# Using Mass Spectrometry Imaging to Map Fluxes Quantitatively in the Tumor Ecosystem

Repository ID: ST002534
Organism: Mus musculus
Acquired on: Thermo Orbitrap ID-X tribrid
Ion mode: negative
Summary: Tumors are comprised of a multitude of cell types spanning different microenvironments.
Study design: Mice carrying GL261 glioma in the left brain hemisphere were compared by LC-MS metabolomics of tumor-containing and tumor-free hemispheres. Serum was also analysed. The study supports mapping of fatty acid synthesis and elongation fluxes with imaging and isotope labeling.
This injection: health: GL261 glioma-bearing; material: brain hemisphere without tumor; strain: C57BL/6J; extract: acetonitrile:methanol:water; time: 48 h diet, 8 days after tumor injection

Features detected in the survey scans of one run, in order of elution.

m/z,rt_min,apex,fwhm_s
152.067,6.31,5.0e3,7
545.074,6.31,4.2e3,9
814.178,6.31,4.1e3,9
150.056,6.34,1.5e4,14
152.060,6.34,1.1e4,9
131.044,6.34,1.0e4,9
322.105,6.34,8.4e3,10
150.054,6.34,8.3e3,7
819.195,6.34,4.9e3,7
813.173,6.34,3.8e3,9
151.059,6.37,2.3e4,19
103.060,6.37,2.1e4,9
151.057,6.37,1.4e4,9
105.065,6.37,1.4e4,7
173.045,6.37,9.4e3,12
321.102,6.37,7.3e3,9
231.063,6.37,3.7e3,10
87.004,6.37,2.2e3,7
106.069,6.40,2.0e4,15
324.112,6.40,9.1e3,9
323.107,6.40,7.3e3,10
325.116,6.40,4.4e3,7
170.035,6.40,2.9e3,10
79.957,6.43,3.0e4,5
94.983,6.43,3.5e3,17
145.061,6.46,6.8e3,10
129.058,6.51,3.2e4,9
112.986,6.51,2.8e4,12
156.946,6.51,2.5e4,19
128.035,6.51,2.3e4,19
96.978,6.51,1.8e4,17
174.957,6.51,1.7e4,10
128.055,6.51,1.6e4,7
101.024,6.51,1.4e4,24
293.176,6.51,1.2e4,20
92.022,6.51,9.8e3,14
179.063,6.54,3.5e4,8
352.099,6.54,3.2e4,10
179.065,6.54,2.9e4,8
117.030,6.54,2.9e4,13
